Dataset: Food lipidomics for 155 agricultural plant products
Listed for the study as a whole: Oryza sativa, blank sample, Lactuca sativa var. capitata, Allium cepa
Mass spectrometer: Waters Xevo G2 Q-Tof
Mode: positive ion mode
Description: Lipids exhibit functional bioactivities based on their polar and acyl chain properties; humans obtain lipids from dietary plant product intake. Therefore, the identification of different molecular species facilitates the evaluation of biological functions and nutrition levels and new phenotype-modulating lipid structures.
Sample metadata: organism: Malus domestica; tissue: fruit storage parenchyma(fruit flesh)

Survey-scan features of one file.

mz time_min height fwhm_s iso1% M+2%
205.073 13.06 2.0e2 2 - -
171.150 13.08 4.9e2 9 - -
181.028 13.09 2.5e2 1 - -
140.002 13.11 2.6e2 2 - -
139.124 13.11 2.0e2 3 - -
144.985 13.12 5.3e2 2 - -
129.103 13.12 2.9e2 4 - -
128.110 13.12 2.1e2 3 - -
251.192 13.12 2.4e2 2 - -
190.954 13.13 5.1e2 2 - -
103.957 13.13 2.4e2 2 - -
169.135 13.14 2.8e2 3 - -
190.963 13.15 4.7e2 2 - -
144.980 13.15 4.0e2 3 - -
139.121 13.16 2.8e2 1 - -
170.125 13.18 4.8e2 2 - -
190.955 13.19 6.2e2 4 - -
170.133 13.20 5.2e2 3 - -
207.160 13.20 3.2e2 1 - -
129.106 13.21 2.9e2 3 - -
155.973 13.21 2.2e2 3 - -
391.291 13.22 2.6e2 1 - -
171.149 13.24 5.5e2 3 - -
200.064 13.24 2.2e2 3 - -
217.107 13.24 2.6e2 3 - -
196.996 13.24 2.1e2 3 - -
146.980 13.25 4.2e2 4 - -
190.960 13.25 6.8e2 3 - -
170.129 13.26 4.7e2 9 - -
241.205 13.27 2.1e2 3 - -
171.134 13.27 2.2e2 3 - -
197.003 13.28 4.0e2 3 - -
182.984 13.28 3.1e2 4 - -
146.983 13.29 5.5e2 3 - -
188.954 13.29 5.5e2 2 - -
169.133 13.29 2.8e2 4 - -
188.961 13.30 7.6e2 3 - -
171.151 13.30 6.8e2 4 - -
111.093 13.30 3.5e2 1 - -
190.956 13.31 6.4e2 4 - -
207.162 13.31 2.6e2 3 - -
170.132 13.32 6.0e2 7 - -
197.000 13.34 4.2e2 5 - -
105.953 13.36 3.2e2 1 - -
169.135 13.37 2.7e2 2 - -
103.958 13.38 2.5e2 3 - -
146.984 13.39 6.1e2 3 - -
188.953 13.39 6.1e2 2 - -
118.089 13.40 2.0e2 1 - -
105.955 13.41 2.1e2 2 - -
197.004 13.42 2.4e2 3 - -
194.114 13.43 3.1e2 4 - -
155.974 13.43 2.1e2 2 - -
182.986 13.45 3.2e2 2 - -
155.979 13.46 3.3e2 2 - -
170.122 13.47 2.6e2 4 - -
105.954 13.48 3.8e2 1 - -
146.972 13.49 5.6e2 2 - -
391.272 13.49 2.5e2 1 - -
182.991 13.50 2.7e2 2 - -
146.984 13.51 7.5e2 7 - -
171.150 13.52 7.1e2 5 - -
139.048 13.52 2.4e2 3 - -
103.954 13.52 4.8e2 2 - -
188.955 13.54 6.3e2 3 - -
197.001 13.54 3.6e2 3 - -
182.986 13.55 3.1e2 3 - -
147.934 13.58 6.6e2 6 - -
128.108 13.58 3.1e2 1 - -
153.129 13.58 2.1e2 2 - -
103.958 13.60 2.9e2 1 - -
147.930 13.61 6.8e2 2 - -
128.107 13.61 2.3e2 2 - -
170.132 13.63 2.8e2 2 - -
139.124 13.64 2.3e2 2 - -
182.991 13.65 3.3e2 2 - -
169.133 13.65 3.0e2 2 - -
170.135 13.66 2.3e2 2 - -
182.986 13.66 2.0e2 4 - -
215.021 13.68 3.6e2 1 - -
169.129 13.68 2.8e2 2 - -
155.976 13.69 2.4e2 2 - -
129.107 13.71 3.0e2 2 - -
128.111 13.71 2.4e2 2 - -
153.094 13.71 2.1e2 1 - -
190.960 13.72 5.2e2 6 - -
182.983 13.73 2.2e2 5 - -
391.282 13.74 2.9e2 1 - -
128.108 13.74 2.9e2 3 - -
171.147 13.75 5.2e2 2 - -
147.936 13.75 5.0e2 2 - -
196.999 13.77 4.6e2 3 - -
146.979 13.79 6.3e2 3 - -
170.132 13.79 4.3e2 1 - -
149.021 13.79 2.9e2 2 - -
169.132 13.80 2.7e2 5 - -
103.957 13.80 3.7e2 3 - -
129.100 13.80 2.1e2 1 - -
197.002 13.81 3.8e2 5 - -
217.110 13.81 2.4e2 2 - -
155.981 13.81 3.5e2 1 - -
170.131 13.83 5.5e2 6 - -
182.988 13.85 2.7e2 2 - -
146.980 13.87 5.2e2 3 - -
139.040 13.87 2.1e2 2 - -
169.134 13.87 3.1e2 3 - -
199.171 13.88 2.8e2 2 - -
197.000 13.89 3.3e2 2 - -
111.094 13.89 2.6e2 3 - -
155.974 13.89 2.0e2 3 - -
207.151 13.90 4.8e2 1 - -
147.938 13.90 4.6e2 2 - -
171.149 13.90 6.4e2 5 - -
146.984 13.91 6.5e2 4 - -
149.025 13.91 2.6e2 3 - -
170.129 13.93 7.0e2 1 - -
128.105 13.94 3.4e2 2 - -
171.151 13.96 7.0e2 4 - -
197.002 13.96 3.2e2 4 - -
188.962 13.97 3.8e2 2 - -
149.025 13.97 3.3e2 1 - -
147.926 13.98 5.4e2 2 - -
171.147 13.99 5.2e2 7 - -
170.130 14.00 7.0e2 5 - -
169.136 14.00 2.3e2 3 - -
188.953 14.01 5.3e2 3 - -
146.983 14.01 4.6e2 4 - -
183.150 14.01 2.4e2 2 - -
190.954 14.02 4.9e2 3 - -
199.176 14.02 2.2e2 2 - -
129.105 14.03 2.3e2 3 - -
182.988 14.03 2.0e2 1 - -
194.123 14.03 3.1e2 2 - -
251.184 14.06 5.7e2 3 - -
169.136 14.06 2.5e2 1 - -
188.964 14.07 2.9e2 3 - -
197.000 14.07 2.4e2 3 - -
391.287 14.08 2.2e2 3 - -
103.956 14.08 3.4e2 2 - -
190.959 14.09 7.7e2 10 - -
190.961 14.09 5.9e2 2 - -
158.150 14.10 2.9e2 2 - -
122.075 14.10 2.7e2 2 - -
197.004 14.10 5.2e2 1 - -
169.133 14.10 3.4e2 3 - -
129.103 14.11 3.5e2 2 - -
301.221 14.11 3.0e2 2 - -
219.109 14.13 6.6e2 2 - -
103.953 14.13 2.5e2 3 - -
183.144 14.16 2.9e2 3 - -
129.104 14.16 2.6e2 2 - -
182.985 14.16 2.5e2 5 - -
171.151 14.17 7.6e2 6 - -
155.976 14.17 2.2e2 1 - -
149.936 14.18 3.4e2 2 - -
195.128 14.18 3.2e2 2 - -
170.129 14.19 5.6e2 2 17 -
258.113 14.19 2.4e2 1 - -
129.102 14.21 4.2e2 3 - -
167.144 14.21 2.2e2 2 - -
185.116 14.22 2.9e2 2 - -
149.025 14.23 2.4e2 3 - -
190.962 14.23 4.1e2 4 - -
149.937 14.23 3.7e2 2 - -
147.940 14.24 3.1e2 3 - -
169.138 14.24 2.4e2 4 - -
170.131 14.25 6.0e2 3 - -
129.103 14.26 2.6e2 1 - -
147.930 14.26 7.2e2 3 - -
197.000 14.26 4.5e2 2 - -
207.158 14.26 2.3e2 1 - -
149.025 14.28 2.3e2 3 - -
169.131 14.29 2.1e2 3 - -
171.148 14.30 6.0e2 5 - -
144.985 14.30 5.1e2 2 - -
182.985 14.33 2.8e2 1 - -
146.978 14.34 4.8e2 2 - -
111.090 14.34 2.1e2 2 - -
147.925 14.36 2.4e2 2 - -
197.004 14.37 3.0e2 2 - -
128.107 14.38 2.1e2 4 - -
171.152 14.38 6.5e2 7 - -
188.958 14.38 4.9e2 1 - -
183.151 14.40 2.4e2 2 - -
169.136 14.41 4.1e2 2 - -
103.955 14.41 3.7e2 4 - -
146.985 14.41 2.6e2 2 - -
111.095 14.42 2.0e2 1 - -
188.956 14.42 6.2e2 1 - -
190.959 14.42 6.4e2 5 - -
146.975 14.42 5.5e2 2 - -
171.148 14.43 6.6e2 5 - -
197.006 14.43 3.1e2 2 - -
197.000 14.45 5.5e2 3 - -
169.132 14.45 3.7e2 1 - -
149.933 14.48 6.6e2 2 - -
